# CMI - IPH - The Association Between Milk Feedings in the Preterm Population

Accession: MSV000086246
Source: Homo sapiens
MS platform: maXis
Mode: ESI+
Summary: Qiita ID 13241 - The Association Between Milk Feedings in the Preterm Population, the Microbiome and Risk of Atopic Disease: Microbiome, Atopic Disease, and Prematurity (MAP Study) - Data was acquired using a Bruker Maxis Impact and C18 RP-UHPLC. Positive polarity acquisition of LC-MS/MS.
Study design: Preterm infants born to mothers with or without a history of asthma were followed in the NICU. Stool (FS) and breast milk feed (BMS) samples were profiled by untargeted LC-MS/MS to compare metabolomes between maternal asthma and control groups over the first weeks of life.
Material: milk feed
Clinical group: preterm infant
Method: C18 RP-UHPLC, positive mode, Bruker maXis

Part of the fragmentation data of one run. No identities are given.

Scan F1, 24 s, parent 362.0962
85.030 ... 426
91.039 ... 357
105.033 ... 999
115.041 ... 261
127.038 ... 351
140.023 ... 240
145.048 ... 708
163.073 ... 918
170.996 ... 264
191.037 ... 507
200.041 ... 348
261.027 ... 417
305.087 ... 351
347.097 ... 420

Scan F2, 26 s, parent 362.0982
72.083 ... 224
85.028 ... 404
105.034 ... 999
129.066 ... 205
145.051 ... 397
163.075 ... 619
191.037 ... 414
203.053 ... 183
279.037 ... 274
347.092 ... 376

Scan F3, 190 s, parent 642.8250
70.066 ... 90
72.082 ... 15
86.096 ... 22
87.056 ... 21
102.056 ... 20
112.087 ... 16
127.086 ... 45
130.050 ... 15
148.060 ... 29
155.081 ... 208
156.084 ... 19
157.108 ... 17
173.092 ... 16
205.082 ... 85
228.133 ... 22
241.130 ... 41
259.092 ... 15
269.125 ... 41
284.124 ... 35
286.151 ... 19
302.134 ... 999
303.137 ... 144
304.140 ... 24
371.239 ... 15
372.175 ... 18
382.206 ... 15
399.234 ... 29
401.203 ... 28
483.253 ... 17
500.282 ... 21
511.250 ... 29
528.276 ... 64
529.276 ... 21
629.326 ... 45
630.332 ... 15
640.295 ... 38

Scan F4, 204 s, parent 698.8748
70.066 ... 69
86.098 ... 190
102.056 ... 35
127.086 ... 78
131.117 ... 44
155.081 ... 356
156.084 ... 45
197.131 ... 45
215.137 ... 68
217.119 ... 51
225.122 ... 41
228.135 ... 29
241.128 ... 30
256.127 ... 225
257.132 ... 33
269.124 ... 43
284.123 ... 999
285.127 ... 89
286.143 ... 32
300.153 ... 33
369.213 ... 157
370.214 ... 48
383.194 ... 38
385.708 ... 34
396.222 ... 26
397.206 ... 240
398.214 ... 33
399.233 ... 42
414.234 ... 357
415.238 ... 78
416.238 ... 25
443.223 ... 25
528.276 ... 79
640.300 ... 29
657.321 ... 152
658.324 ... 45

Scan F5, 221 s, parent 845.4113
70.065 ... 122
86.097 ... 39
104.052 ... 29
159.090 ... 71
183.149 ... 999
184.152 ... 135
185.094 ... 27
188.069 ... 132
189.073 ... 27
205.097 ... 74
211.144 ... 533
212.147 ... 79
268.167 ... 75
318.181 ... 149
331.124 ... 29
342.185 ... 35
355.197 ... 70
415.233 ... 525
416.238 ... 126
484.239 ... 71
546.266 ... 46
600.293 ... 47
612.801 ... 28
648.827 ... 29
672.826 ... 30
673.331 ... 30
705.368 ... 52
705.863 ... 27
721.352 ... 29
729.367 ... 32
734.354 ... 47
734.866 ... 31
743.369 ... 52
743.860 ... 31
814.355 ... 44
845.410 ... 430

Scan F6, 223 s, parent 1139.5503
173.091 ... 228
189.122 ... 164
228.135 ... 199
265.057 ... 176
274.093 ... 156
290.171 ... 192
296.125 ... 154
311.172 ... 153
329.181 ... 208
343.163 ... 135
361.172 ... 165
367.200 ... 184
377.202 ... 141
394.102 ... 452
395.192 ... 314
437.241 ... 172
465.175 ... 374
475.164 ... 118
478.249 ... 373
493.169 ... 999
494.171 ... 151
508.277 ... 263
577.319 ... 168
606.254 ... 367
637.323 ... 224
705.375 ... 324
706.348 ... 157
724.349 ... 224
735.298 ... 322
751.399 ... 136
777.862 ... 130
804.319 ... 238
822.330 ... 450
823.330 ... 195
879.462 ... 126
900.427 ... 148

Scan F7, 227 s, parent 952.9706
86.096 ... 190
200.139 ... 339
266.150 ... 376
284.124 ... 878
298.139 ... 492
311.173 ... 419
312.153 ... 190
329.182 ... 241
369.215 ... 230
383.226 ... 193
397.207 ... 538
411.223 ... 229
427.157 ... 246
428.252 ... 245
496.279 ... 318
526.222 ... 191
625.314 ... 242
633.819 ... 248
634.322 ... 262
657.313 ... 274
690.357 ... 224
690.861 ... 176
694.337 ... 385
807.435 ... 201
824.450 ... 438
825.450 ... 297
838.923 ... 231
839.431 ... 175
884.444 ... 362
885.444 ... 180
895.475 ... 191
895.972 ... 201
903.988 ... 218
922.427 ... 999
923.429 ... 468
952.971 ... 206

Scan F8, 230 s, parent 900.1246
101.071 ... 35
110.072 ... 29
120.082 ... 86
126.055 ... 32
129.101 ... 35
138.056 ... 37
195.111 ... 90
198.123 ... 32
204.084 ... 34
212.137 ... 31
216.096 ... 32
217.080 ... 57
226.116 ... 99
234.108 ... 35
245.125 ... 30
274.093 ... 40
278.152 ... 75
296.162 ... 50
313.152 ... 31
323.171 ... 161
324.176 ... 36
331.160 ... 246
332.163 ... 66
395.228 ... 69
410.200 ... 47
411.186 ... 36
428.214 ... 999
429.217 ... 214
430.214 ... 33
526.266 ... 56
527.273 ... 27
575.281 ... 50
673.336 ... 46
693.844 ... 51
798.907 ... 59
799.416 ... 47

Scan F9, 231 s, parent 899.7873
70.065 ... 45
86.097 ... 36
104.052 ... 25
120.080 ... 51
126.054 ... 26
186.074 ... 38
195.110 ... 40
198.124 ... 39
199.180 ... 31
216.097 ... 36
217.081 ... 68
226.118 ... 107
234.105 ... 48
274.092 ... 66
278.151 ... 40
296.157 ... 50
314.135 ... 42
323.171 ... 77
331.163 ... 200
332.164 ... 49
355.236 ... 35
367.240 ... 38
377.215 ... 39
395.231 ... 63
410.207 ... 31
428.214 ... 999
429.214 ... 220
430.218 ... 55
470.239 ... 29
526.266 ... 52
575.280 ... 28
576.290 ... 29
645.338 ... 29
693.841 ... 28
799.407 ... 30
896.432 ... 35

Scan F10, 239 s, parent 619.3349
120.081 ... 34
125.991 ... 29
219.150 ... 35
269.935 ... 38
287.947 ... 30
289.942 ... 55
291.938 ... 39
309.950 ... 27
311.948 ... 26
329.960 ... 28
331.953 ... 96
333.947 ... 28
336.951 ... 25
349.963 ... 32
351.960 ... 63
352.944 ... 23
353.952 ... 35
371.969 ... 28
373.964 ... 24
391.975 ... 25
393.971 ... 200
395.965 ... 42
411.982 ... 30
413.977 ... 152
415.972 ... 111
416.962 ... 24
455.987 ... 187
457.982 ... 64
475.992 ... 188
476.996 ... 24
477.989 ... 407
478.993 ... 35
540.005 ... 999
541.006 ... 95
558.016 ... 350
602.021 ... 23

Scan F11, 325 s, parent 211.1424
70.066 ... 45
98.060 ... 83
108.003 ... 59
109.010 ... 58
124.021 ... 78
135.012 ... 142
136.020 ... 173
147.024 ... 44
154.073 ... 78
165.978 ... 224
167.992 ... 999
168.994 ... 173
194.009 ... 155
211.145 ... 72

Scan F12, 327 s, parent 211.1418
98.059 ... 94
114.090 ... 58
123.088 ... 62
124.022 ... 60
135.013 ... 110
136.022 ... 206
138.128 ... 91
160.021 ... 67
165.977 ... 194
167.994 ... 999
168.996 ... 109
169.987 ... 52
194.010 ... 223
194.123 ... 59
211.143 ... 59

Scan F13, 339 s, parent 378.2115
124.083 ... 51
125.070 ... 40
126.054 ... 59
131.070 ... 41
139.008 ... 95
157.016 ... 53
208.146 ... 90
209.127 ... 177
218.127 ... 121
274.188 ... 41
275.174 ... 129
276.176 ... 58
292.200 ... 291
293.185 ... 106
302.187 ... 347
303.192 ... 52
358.247 ... 61
376.258 ... 999

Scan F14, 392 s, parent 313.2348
105.032 ... 53
139.076 ... 18
149.058 ... 114
171.030 ... 19
181.079 ... 17
313.234 ... 999

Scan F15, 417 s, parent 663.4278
113.058 ... 32
123.042 ... 115
137.054 ... 54
139.004 ... 46
175.029 ... 55
181.085 ... 46
183.062 ... 31
184.071 ... 65
189.044 ... 39
197.074 ... 51
215.061 ... 31
223.094 ... 57
235.132 ... 31
295.155 ... 32
329.158 ... 30
365.146 ... 52
663.429 ... 999

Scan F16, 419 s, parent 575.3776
123.040 ... 102
123.081 ... 45
139.007 ... 61
171.037 ... 37
181.085 ... 83
189.043 ... 43
197.079 ... 43
205.038 ... 37
211.094 ... 54
213.109 ... 48
229.039 ... 38
253.141 ... 62
255.121 ... 41
329.154 ... 38
575.376 ... 999

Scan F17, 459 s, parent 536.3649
109.101 ... 88
123.041 ... 86
127.111 ... 281
131.002 ... 67
145.121 ... 117
149.011 ... 71
183.068 ... 135
191.068 ... 71
201.078 ... 228
201.148 ... 999
202.151 ... 119
219.089 ... 282
237.100 ... 788
238.103 ... 74
238.133 ... 111
255.114 ... 138
257.104 ... 183
275.115 ... 624
276.119 ... 78
293.127 ... 572
294.128 ... 98
301.184 ... 196
301.683 ... 84
327.184 ... 84
327.252 ... 172
345.194 ... 107
363.207 ... 249
364.236 ... 543
364.739 ... 278
367.244 ... 108
383.209 ... 231
401.218 ... 355
402.224 ... 114
419.229 ... 270
420.235 ... 67
527.327 ... 142

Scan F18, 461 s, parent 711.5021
123.041 ... 30
123.079 ... 18
127.110 ... 16
137.056 ... 28
169.083 ... 20
181.079 ... 19
184.073 ... 330
185.077 ... 20
197.078 ... 33
201.147 ... 42
209.075 ... 46
221.115 ... 17
223.092 ... 28
223.127 ... 15
237.108 ... 34
275.116 ... 18
293.132 ... 17
295.152 ... 17
297.129 ... 19
323.148 ... 15
327.254 ... 17
329.152 ... 18
364.237 ... 72
365.157 ... 19
365.189 ... 28
366.231 ... 17
367.172 ... 36
367.245 ... 999
368.249 ... 271
369.153 ... 34
369.189 ... 19
369.248 ... 34
371.171 ... 19
383.202 ... 17
401.219 ... 27
411.196 ... 15

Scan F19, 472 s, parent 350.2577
81.071 ... 41
83.088 ... 27
95.085 ... 113
98.974 ... 32
99.020 ... 46
109.103 ... 67
112.028 ... 218
112.991 ... 71
121.035 ... 55
123.042 ... 47
123.080 ... 45
123.117 ... 28
131.002 ... 437
149.012 ... 376
167.022 ... 174
168.027 ... 30
181.086 ... 26
185.033 ... 30
193.081 ... 42
209.077 ... 25
223.048 ... 282
224.053 ... 25
231.144 ... 39
295.194 ... 243
296.196 ... 46
313.205 ... 503
313.274 ... 70
314.208 ... 107
331.216 ... 999
332.220 ... 195
335.212 ... 45
350.258 ... 28

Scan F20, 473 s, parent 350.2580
85.102 ... 45
93.020 ... 68
99.020 ... 43
109.064 ... 42
109.100 ... 94
112.028 ... 152
112.991 ... 84
121.035 ... 51
123.042 ... 43
131.001 ... 322
149.011 ... 351
167.021 ... 78
223.049 ... 253
231.144 ... 54
295.195 ... 203
296.201 ... 55
313.206 ... 355
313.275 ... 69
314.210 ... 70
331.216 ... 999
332.222 ... 107

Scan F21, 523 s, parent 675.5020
109.103 ... 21
113.059 ... 30
123.041 ... 71
123.080 ... 38
137.056 ... 76
139.075 ... 18
151.073 ... 22
155.069 ... 24
181.083 ... 61
184.071 ... 76
195.097 ... 39
196.102 ... 21
197.077 ... 51
207.105 ... 22
209.078 ... 49
211.094 ... 19
221.114 ... 23
223.091 ... 24
237.109 ... 61
237.141 ... 22
239.129 ... 19
249.108 ... 19
255.123 ... 45
267.127 ... 23
313.162 ... 28
325.165 ... 21
329.155 ... 38
339.143 ... 29
341.160 ... 26
357.156 ... 21
369.192 ... 20
385.191 ... 28
443.224 ... 19
673.371 ... 34
673.493 ... 32
675.502 ... 999

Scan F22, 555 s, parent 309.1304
102.089 ... 513
109.102 ... 572
111.042 ... 657
116.105 ... 907
121.064 ... 697
121.101 ... 848
123.042 ... 821
137.057 ... 999
137.100 ... 624
142.122 ... 683
181.083 ... 579
307.150 ... 855
309.134 ... 730

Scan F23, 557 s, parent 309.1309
109.102 ... 599
121.062 ... 630
123.082 ... 759
179.064 ... 454
181.083 ... 481
251.092 ... 465
251.122 ... 614
307.147 ... 561
309.128 ... 999

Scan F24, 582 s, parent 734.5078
109.100 ... 27
127.111 ... 219
128.114 ... 21
201.148 ... 16
265.102 ... 12
265.142 ... 32
267.120 ... 27
293.086 ... 11
327.253 ... 999
328.256 ... 209
329.259 ... 34
419.193 ... 15
493.349 ... 11
545.297 ... 11

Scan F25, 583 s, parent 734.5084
109.101 ... 24
123.041 ... 25
127.111 ... 218
128.114 ... 22
137.058 ... 18
153.052 ... 11
193.083 ... 12
197.076 ... 13
253.102 ... 11
263.126 ... 14
265.106 ... 24
265.141 ... 66
267.086 ... 14
267.120 ... 83
269.095 ... 12
269.135 ... 20
293.088 ... 13
327.253 ... 999
328.256 ... 175
329.258 ... 22
419.195 ... 16
493.350 ... 26
545.294 ... 11

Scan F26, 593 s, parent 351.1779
60.044 ... 269
69.070 ... 309
86.096 ... 326
95.085 ... 320
97.064 ... 292
109.101 ... 219
121.062 ... 372
123.040 ... 552
123.079 ... 554
163.069 ... 300
165.051 ... 349
165.087 ... 439
179.101 ... 274
181.082 ... 404
191.069 ... 329
207.097 ... 240
209.078 ... 320
221.115 ... 387
223.096 ... 320
235.098 ... 519
235.127 ... 243
237.107 ... 468
284.295 ... 600
291.120 ... 292
293.134 ... 488
293.173 ... 384
349.192 ... 540
351.176 ... 999

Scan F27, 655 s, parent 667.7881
123.041 ... 85
137.058 ... 57
165.051 ... 35
165.089 ... 28
177.089 ... 31
179.067 ... 26
181.084 ... 42
193.083 ... 34
195.100 ... 40
197.078 ... 34
209.078 ... 41
235.128 ... 24
237.110 ... 64
251.089 ... 24
251.125 ... 32
253.142 ... 30
255.119 ... 44
265.143 ... 24
295.152 ... 29
307.151 ... 27
311.147 ... 28
323.144 ... 28
329.159 ... 52
337.163 ... 27
351.223 ... 32
369.186 ... 26
380.247 ... 41
389.252 ... 49
409.268 ... 30
438.285 ... 55
447.295 ... 40
467.312 ... 31
505.334 ... 40
563.373 ... 38
621.419 ... 40
667.787 ... 999

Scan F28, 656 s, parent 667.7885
123.041 ... 101
137.055 ... 50
139.074 ... 28
179.104 ... 25
181.083 ... 73
193.082 ... 41
195.099 ... 57
197.077 ... 45
207.096 ... 43
209.077 ... 30
221.114 ... 32
237.109 ... 41
251.126 ... 32
253.101 ... 32
255.119 ... 44
267.120 ... 32
277.141 ... 30
293.134 ... 25
295.150 ... 29
313.197 ... 25
323.147 ... 32
329.158 ... 42
351.178 ... 29
380.243 ... 27
389.251 ... 39
409.269 ... 38
438.287 ... 57
447.291 ... 71
467.305 ... 35
496.330 ... 36
505.336 ... 41
506.343 ... 26
525.352 ... 35
563.379 ... 49
621.419 ... 53
667.788 ... 999

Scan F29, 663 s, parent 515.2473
74.098 ... 164
121.062 ... 169
123.041 ... 999
123.079 ... 104
137.058 ... 401
138.063 ... 191
165.051 ... 182
177.090 ... 121
179.067 ... 174
179.105 ... 110
181.083 ... 453
183.061 ... 202
195.099 ... 351
197.080 ... 250
209.076 ... 282
211.094 ... 176
221.120 ... 120
223.093 ... 188
235.130 ... 150
237.108 ... 480
249.108 ... 125
251.126 ... 152
253.107 ... 181
253.140 ... 100
255.119 ... 378
267.123 ... 118
283.112 ... 125
283.265 ... 102
295.154 ... 157
311.146 ... 193
313.159 ... 112
325.161 ... 174
329.162 ... 105
385.185 ... 99
513.265 ... 177
515.252 ... 98

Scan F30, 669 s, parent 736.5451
74.097 ... 999
75.100 ... 49
123.042 ... 281
137.059 ... 117
179.102 ... 51
181.083 ... 167
191.066 ... 51
195.098 ... 77
197.077 ... 122
209.078 ... 146
211.093 ... 77
223.096 ... 94
235.128 ... 57
237.107 ... 67
237.147 ... 60
249.110 ... 46
251.129 ... 60
253.104 ... 99
253.142 ... 70
255.120 ... 164
267.122 ... 50
269.137 ... 59
271.116 ... 47
281.137 ... 47
283.113 ... 57
325.161 ... 66
329.156 ... 115
341.158 ... 70
369.186 ... 50
387.196 ... 72
391.239 ... 46
395.206 ... 55
399.205 ... 68
403.189 ... 70
415.191 ... 82
417.205 ... 50

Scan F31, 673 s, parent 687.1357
123.041 ... 104
137.057 ... 54
181.083 ... 72
183.062 ... 39
193.082 ... 32
195.098 ... 58
197.077 ... 51
207.099 ... 32
209.077 ... 54
223.096 ... 30
237.108 ... 46
251.124 ... 30
253.142 ... 30
255.120 ... 76
267.118 ... 39
295.148 ... 39
313.158 ... 37
325.163 ... 40
329.154 ... 54
341.155 ... 33
351.223 ... 28
367.172 ... 41
380.245 ... 45
385.185 ... 29
389.252 ... 27
438.289 ... 34
447.295 ... 30
467.305 ... 36
496.832 ... 33
505.333 ... 37
525.356 ... 35
563.378 ... 30
621.425 ... 31
679.461 ... 38
685.435 ... 782
687.135 ... 999

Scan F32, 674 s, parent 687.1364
121.062 ... 24
123.042 ... 88
137.056 ... 62
179.069 ... 28
181.082 ... 60
183.063 ... 24
193.082 ... 33
195.097 ... 36
197.077 ... 54
209.077 ... 80
211.093 ... 30
221.114 ... 24
223.094 ... 33
237.110 ... 27
253.105 ... 26
253.140 ... 26
255.120 ... 48
267.121 ... 32
295.151 ... 30
325.158 ... 30
329.157 ... 67
341.155 ... 26
369.185 ... 26
381.188 ... 30
385.184 ... 32
389.250 ... 30
409.264 ... 39
438.284 ... 37
447.299 ... 55
467.311 ... 36
505.336 ... 36
621.412 ... 31
679.461 ... 25
685.437 ... 677
685.574 ... 35
687.137 ... 999

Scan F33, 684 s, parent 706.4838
123.041 ... 119
137.056 ... 50
165.050 ... 27
177.087 ... 23
181.085 ... 66
186.122 ... 22
193.083 ... 37
195.099 ... 49
197.079 ... 50
209.077 ... 42
211.093 ... 45
223.093 ... 24
237.108 ... 45
255.119 ... 50
267.119 ... 35
271.114 ... 25
283.114 ... 31
295.148 ... 38
309.170 ... 24
313.163 ... 25
323.146 ... 24
325.161 ... 25
329.161 ... 34
341.157 ... 34
380.246 ... 27
385.186 ... 23
387.199 ... 29
409.266 ... 33
438.289 ... 36
447.297 ... 48
505.327 ... 31
525.355 ... 26
563.377 ... 32
621.417 ... 28
679.462 ... 28
706.482 ... 999

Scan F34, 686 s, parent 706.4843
117.091 ... 36
123.041 ... 71
137.057 ... 37
163.072 ... 26
179.067 ... 24
181.082 ... 43
186.128 ... 22
195.099 ... 40
197.079 ... 52
209.077 ... 48
211.094 ... 33
237.109 ... 26
255.119 ... 55
269.136 ... 31
295.151 ... 27
313.154 ... 22
329.156 ... 42
351.221 ... 29
385.185 ... 28
387.200 ... 26
389.255 ... 27
409.270 ... 35
438.287 ... 43
447.292 ... 26
467.308 ... 24
467.811 ... 25
496.336 ... 23
496.830 ... 26
505.335 ... 28
525.349 ... 32
554.370 ... 26
563.378 ... 31
621.413 ... 21
679.462 ... 38
680.466 ... 23
706.485 ... 999

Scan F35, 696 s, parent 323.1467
149.096 ... 53
179.068 ... 76
183.062 ... 126
191.068 ... 169
193.083 ... 208
195.095 ... 71
197.079 ... 83
205.080 ... 55
209.076 ... 129
233.149 ... 54
251.124 ... 134
261.112 ... 73
263.163 ... 182
267.124 ... 62
321.129 ... 119
321.167 ... 65
321.201 ... 63
323.146 ... 999

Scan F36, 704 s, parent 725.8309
121.060 ... 23
123.041 ... 100
137.058 ... 49
175.132 ... 28
179.069 ... 42
181.082 ... 62
193.082 ... 34
195.099 ... 47
197.078 ... 39
209.080 ... 48
221.115 ... 26
223.093 ... 35
233.176 ... 21
237.109 ... 55
253.103 ... 37
255.119 ... 37
267.119 ... 21
293.137 ... 22
311.146 ... 30
325.164 ... 24
369.183 ... 23
380.752 ... 21
381.190 ... 31
385.187 ... 24
389.251 ... 35
409.268 ... 33
438.290 ... 31
447.296 ... 50
467.310 ... 25
496.332 ... 27
525.350 ... 36
554.367 ... 28
583.393 ... 24
621.418 ... 24
679.465 ... 26
725.832 ... 999

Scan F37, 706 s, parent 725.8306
123.041 ... 67
137.058 ... 40
175.134 ... 22
177.087 ... 23
181.083 ... 65
186.124 ... 27
193.082 ... 29
195.099 ... 62
197.080 ... 75
209.079 ... 46
211.093 ... 31
223.092 ... 31
237.111 ... 56
253.106 ... 28
253.140 ... 23
255.119 ... 44
267.122 ... 38
283.115 ... 28
295.152 ... 29
311.147 ... 39
329.158 ... 39
367.174 ... 24
380.254 ... 26
381.188 ... 33
385.183 ... 25
389.252 ... 31
438.285 ... 31
438.790 ... 26
447.294 ... 23
467.307 ... 50
496.333 ... 23
505.333 ... 30
525.348 ... 33
563.380 ... 40
679.457 ... 43
725.832 ... 999

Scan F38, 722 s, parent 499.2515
74.097 ... 129
121.064 ... 248
123.041 ... 999
137.058 ... 277
164.082 ... 117
165.051 ... 143
177.089 ... 195
179.067 ... 143
179.104 ... 276
181.084 ... 542
193.085 ... 129
195.099 ... 322
197.078 ... 282
209.078 ... 228
211.091 ... 88
221.114 ... 159
223.092 ... 269
235.132 ... 127
237.109 ... 380
237.144 ... 89
239.124 ... 130
251.090 ... 114
251.125 ... 198
253.106 ... 167
255.120 ... 276
265.141 ... 93
267.119 ... 154
281.137 ... 129
293.171 ... 151
295.156 ... 150
307.151 ... 121
309.169 ... 179
367.177 ... 136
369.189 ... 181
497.270 ... 202
499.250 ... 199

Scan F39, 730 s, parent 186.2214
84.945 ... 41
98.961 ... 129
100.956 ... 130
102.955 ... 50
114.956 ... 140
115.963 ... 113
116.972 ... 999
117.954 ... 40
117.978 ... 66
118.967 ... 502
126.966 ... 277
128.964 ... 143
129.963 ... 53
132.966 ... 50
148.960 ... 229
150.957 ... 142
186.218 ... 42
